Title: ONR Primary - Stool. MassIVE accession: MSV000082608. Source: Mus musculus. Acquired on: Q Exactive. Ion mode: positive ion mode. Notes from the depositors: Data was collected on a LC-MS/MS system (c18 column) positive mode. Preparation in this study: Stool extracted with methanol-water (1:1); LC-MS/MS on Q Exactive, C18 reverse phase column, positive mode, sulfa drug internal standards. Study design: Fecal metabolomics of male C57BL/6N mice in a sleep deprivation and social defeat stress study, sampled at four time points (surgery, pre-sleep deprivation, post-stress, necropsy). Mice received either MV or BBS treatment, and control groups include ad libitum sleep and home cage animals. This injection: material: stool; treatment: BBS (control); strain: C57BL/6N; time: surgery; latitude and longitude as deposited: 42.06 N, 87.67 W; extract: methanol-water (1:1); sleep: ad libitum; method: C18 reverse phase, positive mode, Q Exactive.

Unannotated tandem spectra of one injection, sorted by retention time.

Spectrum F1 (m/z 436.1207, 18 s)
- 70.0656 [3%]
- 72.0810 [2%]
- 81.0337 [2%]
- 82.0549 [2%]
- 84.0808 [5%]
- 95.1164 [2%]
- 126.0539 [3%]
- 130.0863 [3%]
- 138.0548 [4%]
- 146.9127 [2%]
- 169.0968 [3%]
- 200.0219 [3%]
- 219.0190 [2%]
- 436.1218 [100%]

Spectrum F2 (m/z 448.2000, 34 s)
- 56.9124 [7%]
- 72.0811 [10%]
- 74.0606 [7%]
- 84.0812 [15%]
- 127.0865 [10%]
- 183.1130 [11%]
- 205.8746 [7%]
- 219.7871 [7%]
- 323.1554 [7%]
- 339.7875 [8%]
- 448.2039 [100%]

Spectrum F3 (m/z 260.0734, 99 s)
- 141.0654 [12%]
- 221.9655 [3%]
- 260.0731 [100%]

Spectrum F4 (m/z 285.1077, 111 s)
- 51.1081 [3%]
- 52.2501 [3%]
- 54.1364 [4%]
- 60.6762 [3%]
- 71.1264 [3%]
- 75.5104 [3%]
- 84.0807 [21%]
- 134.0963 [100%]
- 197.1283 [20%]
- 227.3509 [4%]

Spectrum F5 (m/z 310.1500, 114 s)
- 100.0211 [13%]
- 110.8545 [5%]
- 146.0265 [69%]
- 310.1454 [100%]

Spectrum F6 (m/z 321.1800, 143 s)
- 70.0653 [9%]
- 84.0810 [9%]
- 86.0963 [6%]
- 98.0589 [6%]
- 221.1293 [14%]
- 257.1066 [8%]
- 314.7853 [6%]
- 316.8456 [8%]
- 321.1801 [100%]

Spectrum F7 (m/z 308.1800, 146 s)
- 51.0747 [45%]
- 54.0530 [40%]
- 55.0546 [48%]
- 70.0650 [53%]
- 72.0811 [72%]
- 76.9939 [49%]
- 84.0808 [63%]
- 86.0963 [74%]
- 101.0598 [59%]
- 116.0701 [62%]
- 177.0536 [67%]
- 190.1223 [100%]
- 208.1324 [92%]
- 270.7699 [51%]
- 282.2833 [61%]

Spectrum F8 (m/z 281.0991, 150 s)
- 84.0808 [9%]
- 120.0807 [4%]
- 150.0550 [4%]
- 222.8104 [5%]
- 252.1683 [4%]
- 274.3208 [4%]
- 281.0987 [100%]

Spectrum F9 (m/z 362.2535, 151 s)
- 72.0811 [12%]
- 84.0810 [9%]
- 86.0966 [8%]
- 97.0311 [7%]
- 105.0540 [8%]
- 133.8677 [7%]
- 140.1074 [8%]
- 175.9872 [7%]
- 279.3321 [7%]
- 326.2321 [11%]
- 356.8846 [9%]
- 362.2532 [100%]

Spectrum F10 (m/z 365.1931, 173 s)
- 84.0809 [10%]
- 108.9304 [5%]
- 195.0847 [11%]
- 251.1013 [8%]
- 365.1915 [100%]

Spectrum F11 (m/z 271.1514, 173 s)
- 79.0544 [9%]
- 81.0697 [7%]
- 82.0652 [8%]
- 84.0807 [11%]
- 121.1007 [6%]
- 149.8670 [6%]
- 157.1016 [8%]
- 253.1951 [22%]
- 271.1503 [100%]

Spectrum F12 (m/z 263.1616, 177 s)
- 70.0654 [2%]
- 263.1604 [100%]

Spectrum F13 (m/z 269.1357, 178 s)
- 81.0699 [3%]
- 84.0809 [6%]
- 86.0600 [6%]
- 87.8723 [3%]
- 95.0860 [4%]
- 110.0707 [4%]
- 132.0892 [3%]
- 205.1220 [4%]
- 269.1346 [100%]

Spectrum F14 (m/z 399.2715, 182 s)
- 70.0057 [3%]
- 84.0809 [5%]
- 95.1297 [3%]
- 124.8805 [3%]
- 170.0814 [4%]
- 382.8693 [3%]
- 399.2733 [100%]

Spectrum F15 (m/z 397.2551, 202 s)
- 84.0807 [2%]
- 272.1272 [16%]
- 359.1793 [3%]
- 379.2457 [18%]
- 397.2564 [100%]

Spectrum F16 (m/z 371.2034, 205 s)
- 297.7433 [2%]
- 371.2030 [100%]

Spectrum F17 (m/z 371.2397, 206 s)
- 129.8675 [2%]
- 270.1974 [2%]
- 371.2411 [100%]

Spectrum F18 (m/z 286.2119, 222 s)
- 71.0493 [8%]
- 114.1276 [13%]
- 157.1621 [8%]
- 171.1170 [8%]
- 241.1938 [11%]
- 254.1864 [9%]
- 262.7346 [7%]
- 268.1421 [7%]
- 286.2115 [100%]

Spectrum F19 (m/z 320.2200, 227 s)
- 58.0213 [5%]
- 58.9160 [4%]
- 105.0701 [6%]
- 107.0856 [6%]
- 159.1169 [6%]
- 297.8789 [6%]
- 301.2111 [6%]
- 320.2215 [100%]

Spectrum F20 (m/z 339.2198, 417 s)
- 184.0367 [7%]
- 260.7829 [6%]
- 302.1269 [7%]
- 321.2092 [78%]
- 339.2200 [100%]

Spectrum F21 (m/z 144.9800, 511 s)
- 62.9293 [21%]
- 103.9554 [10%]
- 121.9659 [100%]
- 144.9819 [4%]

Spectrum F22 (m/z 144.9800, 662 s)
- 62.9293 [22%]
- 103.9553 [11%]
- 121.9658 [100%]

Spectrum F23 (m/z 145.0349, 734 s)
- 62.9294 [5%]
- 78.9971 [2%]
- 84.9596 [15%]
- 97.0074 [8%]
- 102.9699 [3%]
- 103.9552 [3%]
- 104.0084 [3%]
- 121.9659 [22%]
- 122.0190 [100%]
